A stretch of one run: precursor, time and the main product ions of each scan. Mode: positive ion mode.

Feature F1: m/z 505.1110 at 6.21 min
{"mass": [429.0216, 505.1077, 375.0480, 331.0592, 255.0621, 149.0226, 487.0954, 341.0421, 357.0350, 469.0852, 133.0273, 413.0974, 241.0830, 227.0678, 239.0681, 423.0819, 333.0365, 253.0459, 151.0376, 409.0653, 181.0478, 223.0731], "int": [100, 60, 51, 42, 16, 15, 14, 13, 13, 11, 10, 9, 9, 9, 9, 9, 8, 8, 8, 8, 8, 8]}

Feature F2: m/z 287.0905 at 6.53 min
{"mass": [287.0863, 241.0850, 83.0486, 269.0799, 163.0384, 251.0693, 223.0746, 231.0279, 227.0702, 255.0644, 199.0752, 241.0532, 259.0765], "int": [100, 45, 31, 28, 24, 13, 10, 4, 3, 3, 2, 2, 2]}

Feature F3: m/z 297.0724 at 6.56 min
{"mass": [297.0703, 255.1005, 261.0900, 237.0905, 279.1005, 237.1449, 279.0645, 269.0776, 219.1369, 233.0956, 209.0951, 255.0643, 213.0912, 251.1055, 251.0696, 227.0686, 253.0835, 195.0800, 241.0492, 265.0492, 239.0695, 223.0753], "int": [100, 7, 4, 3, 3, 2, 2, 2, 2, 1, 1, 1, 1, 1, 1, 1, 1, 1, 1, 1, 1, 1]}

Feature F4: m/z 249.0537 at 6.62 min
{"mass": [249.0522, 229.0647, 221.0593, 243.0794, 221.0965, 193.0634], "int": [100, 2, 2, 1, 1, 1]}

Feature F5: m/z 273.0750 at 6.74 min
{"mass": [235.0229, 255.0643, 227.0697, 199.0748, 231.0637, 211.0749], "int": [100, 25, 5, 5, 4, 4]}

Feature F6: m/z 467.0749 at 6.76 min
{"mass": [393.0741, 377.0795, 467.0711, 349.0849, 405.0717, 379.0952, 421.0668, 395.0912, 449.0597, 381.0357, 149.0231, 407.2455, 381.0757, 455.9946, 133.0274, 423.0831, 365.0771, 211.0737, 223.0937, 449.1257, 351.0972, 151.0376], "int": [100, 85, 62, 62, 31, 30, 29, 19, 19, 19, 15, 13, 13, 12, 12, 10, 10, 9, 9, 8, 8, 8]}

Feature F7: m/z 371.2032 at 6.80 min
{"mass": [371.2028, 343.0603, 327.0649, 315.0639, 359.9975, 353.0748, 343.0958, 335.1268, 339.0849, 353.1385, 325.0482, 361.0041, 258.0889, 325.0855, 133.0282, 329.0813, 265.0858, 149.0232, 293.0793, 351.9933, 307.0966, 267.1013], "int": [100, 9, 4, 4, 4, 4, 3, 2, 2, 2, 2, 2, 2, 2, 2, 2, 2, 2, 2, 2, 2, 1]}

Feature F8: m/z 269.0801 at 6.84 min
{"mass": [269.0777, 241.0850, 223.0745, 227.0694, 213.0904, 251.0694, 254.0566, 241.0524, 249.0328], "int": [100, 54, 14, 8, 7, 6, 5, 4, 4]}

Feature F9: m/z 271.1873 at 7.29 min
{"mass": [271.1871, 240.2316, 254.2471], "int": [100, 11, 2]}

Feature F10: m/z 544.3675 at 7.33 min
{"mass": [199.1322, 458.0907], "int": [100, 6]}

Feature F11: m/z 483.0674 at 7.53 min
{"mass": [425.0252, 381.0358, 407.0172, 465.0516, 133.0279, 149.0233, 423.1232, 235.0744, 363.0243, 395.1268, 377.1156, 365.0788, 405.1087, 465.1299, 211.0741, 363.0995, 249.0909, 379.0927, 275.1064, 419.1256, 225.0905, 337.0849], "int": [100, 22, 12, 11, 10, 10, 9, 7, 7, 7, 7, 7, 7, 6, 6, 5, 5, 4, 4, 4, 4, 4]}

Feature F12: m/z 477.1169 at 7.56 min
{"mass": [477.1195, 243.1009, 379.0965, 269.0795, 149.0224, 191.0325, 311.0870, 173.0230, 431.1266, 241.0848, 133.0273, 163.0368, 357.0381, 283.0898, 449.1301, 459.1237, 151.0378, 417.2212, 403.1229, 375.2490, 307.1488, 385.0284], "int": [100, 41, 37, 37, 35, 34, 31, 27, 26, 22, 22, 21, 20, 19, 18, 17, 17, 16, 13, 12, 12, 12]}

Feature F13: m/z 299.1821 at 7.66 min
{"mass": [299.1821, 281.1162, 225.0528, 243.0647, 287.9987], "int": [100, 1, 1, 1, 1]}

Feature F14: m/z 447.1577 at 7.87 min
{"mass": [447.1545, 429.1465, 163.0386, 149.0228, 405.1073, 365.0813, 367.0954, 293.1011, 339.0627, 383.0866, 339.0981, 239.0683, 281.0779, 253.0839, 355.0928, 133.0273, 411.1333, 431.9946, 387.0948, 429.0940, 404.1007, 223.0737], "int": [100, 24, 10, 9, 7, 6, 5, 5, 5, 4, 4, 4, 4, 4, 4, 4, 4, 4, 4, 3, 3, 3]}

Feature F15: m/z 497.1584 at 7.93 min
{"mass": [497.1515, 479.1500, 257.0797, 239.0695, 461.1392, 351.0648, 393.1111, 149.0225, 133.0277, 433.1435, 335.0681, 241.0842, 385.1058, 421.1071, 379.0944, 309.1290, 409.1038, 223.0731, 367.0927, 381.1068, 211.0738, 377.1139], "int": [100, 35, 29, 26, 26, 25, 24, 23, 22, 22, 21, 19, 18, 18, 18, 18, 17, 16, 15, 15, 15, 15]}

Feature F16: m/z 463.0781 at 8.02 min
{"mass": [333.0384, 463.0740, 419.0872, 329.0439, 351.0475, 149.0234, 445.0953, 203.0328, 403.2045, 221.0437, 445.1410, 401.0764, 267.0641, 133.0276, 373.0302, 277.1392, 445.2548, 379.0916, 427.0768, 239.0681, 405.2207, 279.0643], "int": [100, 82, 39, 18, 14, 11, 11, 9, 8, 7, 7, 6, 6, 6, 6, 6, 6, 5, 5, 5, 5, 4]}

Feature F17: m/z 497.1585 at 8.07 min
{"mass": [339.0640, 479.1531, 149.0227, 461.1386, 291.1367, 251.0689, 393.1110, 433.1454, 241.0850, 239.0690, 451.1512, 419.1287, 223.0747, 363.0977, 133.0274, 379.0949, 409.1031, 257.0788, 375.0963, 249.0898, 421.1023, 331.1313], "int": [100, 88, 78, 74, 74, 64, 62, 56, 50, 50, 48, 46, 46, 45, 44, 43, 43, 40, 39, 38, 37, 36]}

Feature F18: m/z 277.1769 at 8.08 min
{"mass": [277.1765, 277.0063, 277.1007, 277.0441, 276.0927, 275.9980], "int": [100, 23, 11, 2, 1, 1]}

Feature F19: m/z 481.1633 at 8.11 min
{"mass": [371.0536, 343.0588, 109.1007, 481.1665, 445.1422, 463.1534, 277.1214, 213.0539, 251.1056, 427.1314, 425.1016, 405.1106, 315.0640, 223.0744, 379.0952, 289.1213, 387.0492, 417.1483, 381.0745, 407.0892, 133.0276, 294.1239], "int": [100, 92, 90, 73, 65, 55, 44, 39, 39, 30, 27, 24, 22, 19, 17, 17, 15, 15, 14, 13, 12, 12]}

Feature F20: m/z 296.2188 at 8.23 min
{"mass": [296.2183, 264.1920], "int": [100, 2]}

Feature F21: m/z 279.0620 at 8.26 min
{"mass": [222.9994, 279.0595, 241.0099], "int": [100, 85, 40]}

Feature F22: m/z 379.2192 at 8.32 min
{"mass": [379.2155, 166.0832, 351.0968, 319.1861, 207.1344, 319.0576, 361.0757, 335.1221, 321.1999, 361.2321, 123.0793, 351.0622, 193.0819, 364.0699, 319.2228, 319.0942, 333.1092, 307.0571, 343.2227, 195.0989, 197.0776, 260.8357], "int": [100, 3, 3, 1, 1, 1, 1, 1, 1, 1, 1, 1, 1, 1, 1, 1, 1, 1, 1, 1, 1, 1]}

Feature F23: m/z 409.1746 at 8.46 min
{"mass": [409.1744, 391.0946, 363.0996, 349.2337, 381.1106, 133.0278, 391.2429, 365.0779, 193.0828, 347.2517, 381.0735, 123.0409, 394.0792, 367.0945, 335.2152, 251.1241, 207.0984, 347.2896, 365.1173, 223.0922, 180.9732, 308.6995], "int": [100, 6, 3, 3, 3, 3, 2, 2, 2, 2, 2, 2, 2, 2, 2, 2, 2, 2, 1, 1, 1, 1]}

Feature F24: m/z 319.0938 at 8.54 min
{"mass": [319.0925, 299.0461, 291.0643, 301.2147, 263.0704, 137.0952, 301.0484, 277.0863, 179.1421, 301.1796, 261.1454, 177.0766, 95.0854], "int": [100, 2, 1, 1, 1, 1, 1, 1, 1, 1, 1, 1, 1]}

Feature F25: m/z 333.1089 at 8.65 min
{"mass": [333.1102, 291.1021, 165.0546, 277.0477], "int": [100, 1, 1, 1]}

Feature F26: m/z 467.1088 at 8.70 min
{"mass": [467.1078, 149.0229, 319.1592, 391.0918, 318.1537, 150.0261, 317.1476, 431.1248, 369.1119, 262.0936, 304.1354, 151.0280, 449.0604, 303.1319, 263.0975, 407.1269, 275.1055, 449.1702, 249.0874, 250.0923, 133.0287, 435.0827], "int": [100, 31, 24, 23, 23, 17, 17, 12, 11, 11, 8, 7, 7, 7, 7, 7, 6, 5, 5, 5, 5, 5]}

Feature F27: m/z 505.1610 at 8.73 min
{"mass": [505.1635, 429.1082, 263.0668, 447.1190, 487.1509, 275.0674, 264.0753, 417.2995, 389.0775, 293.0788, 445.2551, 416.0996, 197.0211, 364.0338, 447.2700, 206.0341, 487.3032, 277.0471, 443.3127, 149.0218], "int": [100, 50, 38, 17, 12, 9, 8, 7, 5, 5, 4, 3, 3, 3, 3, 3, 3, 3, 2, 2]}

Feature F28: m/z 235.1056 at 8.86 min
{"mass": [235.1055, 151.0386, 111.0532, 152.0419], "int": [100, 56, 22, 2]}

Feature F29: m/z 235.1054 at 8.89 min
{"mass": [235.1056, 151.0387, 111.0533], "int": [100, 47, 18]}

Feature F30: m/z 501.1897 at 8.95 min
{"mass": [227.1056, 257.0795, 161.0226, 185.0589, 258.0872, 275.0890, 149.0225, 225.0897, 211.0743, 195.0797, 239.0702, 229.0854, 209.0955, 227.0718, 231.1013, 199.1117, 213.0903, 241.0861], "int": [100, 53, 26, 21, 19, 13, 7, 7, 6, 5, 5, 5, 5, 4, 4, 4, 4, 4]}

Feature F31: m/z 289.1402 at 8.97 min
{"mass": [289.1409, 279.0217, 271.1679, 287.0115, 265.0046, 277.0050, 261.0516, 273.0309, 243.1718, 271.2034, 231.0227, 283.0159, 171.0124, 269.0013, 261.0901, 137.0589, 266.0126, 133.1001, 192.2378, 123.9987, 208.2546, 121.0999], "int": [100, 13, 5, 4, 3, 3, 2, 2, 2, 2, 2, 2, 1, 1, 1, 1, 1, 1, 1, 1, 1, 1]}

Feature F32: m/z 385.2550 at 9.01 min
{"mass": [385.2555, 339.1013, 357.0737, 367.0964, 109.1006, 329.0441, 95.0853, 324.8239, 97.8849, 204.1978, 147.0618, 243.9249, 109.9008, 69.9426], "int": [100, 4, 3, 3, 2, 2, 2, 2, 2, 2, 1, 1, 1, 1]}

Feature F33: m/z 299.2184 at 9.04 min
{"mass": [299.2194, 287.9985, 281.1540, 241.0860, 239.0704, 254.1642, 74.8881, 135.1579, 80.8802, 239.1066, 93.1258, 286.7602, 277.9999, 211.1132, 224.0043], "int": [100, 2, 2, 1, 1, 1, 1, 1, 1, 1, 1, 1, 1, 1, 1]}

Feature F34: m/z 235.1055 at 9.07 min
{"mass": [235.1051, 151.0384, 111.0530], "int": [100, 45, 16]}

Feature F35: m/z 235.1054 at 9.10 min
{"mass": [235.1053, 151.0385, 111.0531], "int": [100, 45, 16]}

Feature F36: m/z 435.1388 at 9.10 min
{"mass": [412.1223, 430.1333, 407.1173, 389.1061, 435.1417, 394.1107, 375.2483, 377.2668, 347.2927, 243.0460], "int": [100, 71, 54, 16, 15, 12, 10, 9, 7, 4]}

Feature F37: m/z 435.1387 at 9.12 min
{"mass": [412.1224, 407.1177, 430.1332, 389.1067, 377.2671, 394.1116, 375.2519, 347.2905, 417.3005, 207.1358, 377.2277, 373.3070, 369.0820, 375.2131], "int": [100, 83, 78, 21, 14, 13, 12, 10, 7, 5, 5, 5, 4, 4]}

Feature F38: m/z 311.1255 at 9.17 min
{"mass": [142.9379, 311.1245, 160.9483, 283.1664, 279.0997, 95.0850, 293.2098, 293.1133, 125.0957], "int": [100, 88, 9, 7, 7, 6, 6, 6, 4]}

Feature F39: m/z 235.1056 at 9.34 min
{"mass": [235.1056, 151.0384, 111.0531, 179.1060], "int": [100, 81, 29, 28]}

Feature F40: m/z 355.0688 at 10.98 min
{"mass": [91.0569, 355.0694, 285.0088, 303.0193, 268.9775, 286.9880, 114.0729, 73.0472], "int": [100, 76, 75, 47, 35, 25, 19, 8]}

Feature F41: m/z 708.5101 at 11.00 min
{"mass": [124.8876, 489.0367, 183.9287, 87.0828, 550.9299, 123.0651, 113.8584, 336.8360, 314.6827, 695.4369, 194.0223, 326.2552, 510.7106, 148.0570, 50.0026, 402.6569, 118.1058, 78.9765], "int": [100, 72, 68, 67, 65, 62, 62, 60, 60, 60, 59, 56, 56, 54, 54, 54, 52, 47]}

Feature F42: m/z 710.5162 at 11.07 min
{"mass": [553.3329, 497.2707, 496.2678, 552.3301, 609.3950, 323.2930, 495.2641, 608.3897, 441.2067, 199.1310, 551.3220, 460.9742, 440.2014, 532.8383], "int": [100, 83, 63, 41, 30, 18, 15, 14, 7, 7, 7, 6, 6, 4]}

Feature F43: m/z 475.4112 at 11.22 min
{"mass": [475.4117, 417.3686, 363.1980, 362.1948, 419.2593], "int": [100, 45, 11, 7, 2]}

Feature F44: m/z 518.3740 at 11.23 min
{"mass": [310.2147, 159.9261, 204.1651, 389.7235, 107.9413, 110.0728, 141.9195, 222.2696, 72.9077, 128.9635], "int": [100, 93, 93, 92, 91, 90, 89, 89, 87, 83]}

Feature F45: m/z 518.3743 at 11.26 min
{"mass": [361.1914, 417.2538, 473.3160], "int": [100, 78, 26]}

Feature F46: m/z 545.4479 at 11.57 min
{"mass": [527.4416, 457.4372, 123.0407, 483.4542, 487.4071, 319.7634, 434.4269, 208.8958, 385.1769, 237.0136, 158.0272, 540.2183, 113.0347, 333.7920, 336.1660, 111.0053, 105.9461, 83.0850], "int": [100, 59, 28, 25, 19, 7, 7, 7, 7, 7, 7, 7, 6, 6, 6, 6, 6, 6]}

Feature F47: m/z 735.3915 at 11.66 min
{"mass": [735.3892, 283.2637, 311.2934, 312.2950, 284.2642, 615.4384, 430.9145, 610.4221, 633.3702, 650.4308, 82.8993, 631.8019, 122.9224, 208.7946, 452.3378, 190.0039, 440.3283, 183.9269, 95.1122, 70.0155], "int": [100, 15, 13, 6, 5, 4, 3, 3, 3, 2, 2, 2, 2, 2, 2, 2, 2, 2, 2, 2]}

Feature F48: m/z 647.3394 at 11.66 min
{"mass": [647.3387, 385.1774, 587.4921, 343.8428, 99.9398, 179.8773, 402.4555, 526.6091, 419.2525, 68.0384, 475.3337, 73.9042, 79.9444, 57.0507, 51.9534], "int": [100, 17, 6, 4, 4, 4, 4, 4, 4, 4, 4, 3, 3, 3, 3]}

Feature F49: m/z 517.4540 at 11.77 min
{"mass": [517.4556, 459.4156], "int": [100, 46]}

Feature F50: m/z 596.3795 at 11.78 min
{"mass": [439.2015, 495.2620, 385.1764, 383.1375, 551.3150, 339.1444, 596.3783, 177.0544, 311.8864, 168.9142, 489.9635, 450.1490, 576.7540, 158.1156, 272.0173, 108.0929, 112.1237, 253.9799, 222.2462, 249.2319, 62.9977], "int": [100, 34, 14, 13, 10, 8, 7, 6, 6, 6, 6, 6, 6, 5, 5, 5, 5, 5, 5, 5, 5]}

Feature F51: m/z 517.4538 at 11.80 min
{"mass": [517.4565, 459.4157, 391.2013, 265.0604], "int": [100, 41, 3, 3]}

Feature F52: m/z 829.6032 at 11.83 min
{"mass": [531.3632, 829.6108, 321.2383, 657.5028, 337.2704, 195.0972, 229.1409, 160.1791, 95.0840], "int": [100, 71, 27, 19, 11, 9, 7, 6, 4]}

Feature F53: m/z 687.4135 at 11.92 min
{"mass": [687.4125, 481.2454, 482.2487, 497.2745, 672.3902, 673.3879, 670.4034, 498.2791], "int": [100, 5, 2, 1, 1, 1, 1, 1]}

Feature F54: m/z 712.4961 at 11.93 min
{"mass": [593.3655, 649.4248, 537.3014, 536.3001, 592.3579, 555.3096, 498.2484, 499.2509, 481.2358, 554.3090, 480.2347, 611.3710, 648.4168, 497.2449, 287.1516, 696.1897, 247.2595, 591.3596, 211.0536, 705.3942, 451.5547, 573.1019], "int": [100, 99, 55, 39, 30, 29, 27, 23, 14, 13, 13, 13, 10, 8, 6, 6, 5, 5, 5, 5, 5, 5]}

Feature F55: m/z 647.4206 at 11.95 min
{"mass": [647.4183, 535.2950, 591.3578, 479.2326, 423.1705, 379.2984], "int": [100, 44, 35, 17, 3, 2]}

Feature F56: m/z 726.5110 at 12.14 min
{"mass": [569.3274, 513.2648, 512.2608, 568.3236, 625.3886, 497.2684, 496.2683, 553.3323, 511.2592, 624.3856, 567.3207, 440.2058, 441.2111, 495.2595, 681.4469, 587.3361, 552.3267, 607.3824, 493.3077, 663.4370], "int": [100, 66, 65, 53, 46, 28, 22, 16, 14, 12, 9, 9, 9, 8, 7, 6, 6, 5, 4, 4]}

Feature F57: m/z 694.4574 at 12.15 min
{"mass": [537.2736, 593.3362, 387.1700, 363.1713, 481.2137, 649.3937, 309.2757, 311.2918, 419.2317, 443.2300, 694.4636, 209.8175], "int": [100, 67, 54, 26, 16, 16, 12, 11, 9, 8, 7, 4]}

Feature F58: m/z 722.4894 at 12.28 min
{"mass": [565.3058, 415.2024, 621.3681, 547.2948, 491.2329, 603.3585, 509.2415, 471.2655, 203.1419, 677.4296, 495.2631, 659.4249, 147.0802, 359.1407, 551.3268, 453.1799, 435.1715], "int": [100, 60, 58, 46, 34, 27, 24, 23, 16, 16, 11, 10, 9, 8, 5, 5, 5]}

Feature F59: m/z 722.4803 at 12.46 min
{"mass": [565.3052, 509.2429, 621.3676, 453.1826, 583.3135, 527.2534, 397.2702], "int": [100, 84, 36, 13, 11, 10, 4]}

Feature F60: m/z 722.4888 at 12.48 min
{"mass": [565.3053, 509.2430, 621.3685, 527.2505, 453.1824, 583.3150, 677.4216], "int": [100, 85, 29, 10, 9, 9, 5]}

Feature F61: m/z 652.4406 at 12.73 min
{"mass": [495.2641, 551.3262, 439.2023, 607.3871], "int": [100, 46, 14, 4]}

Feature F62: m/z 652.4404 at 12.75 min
{"mass": [495.2646, 551.3263, 439.1998, 607.3864], "int": [100, 46, 17, 7]}

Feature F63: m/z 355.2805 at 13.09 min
{"mass": [355.2801, 91.0568, 285.0085, 303.0190, 268.9772, 114.0727, 286.9880, 73.0468, 109.0671, 123.8908], "int": [100, 17, 13, 9, 7, 5, 4, 2, 1, 1]}

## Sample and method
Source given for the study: environmental samples
Mass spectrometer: LTQ Orbitrap Elite
Preparation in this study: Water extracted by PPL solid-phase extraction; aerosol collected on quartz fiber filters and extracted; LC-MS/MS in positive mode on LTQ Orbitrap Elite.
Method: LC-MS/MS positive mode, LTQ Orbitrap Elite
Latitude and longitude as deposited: 32.87 N, 117.25 W
Setting: coastal air
Material: aerosol
Title: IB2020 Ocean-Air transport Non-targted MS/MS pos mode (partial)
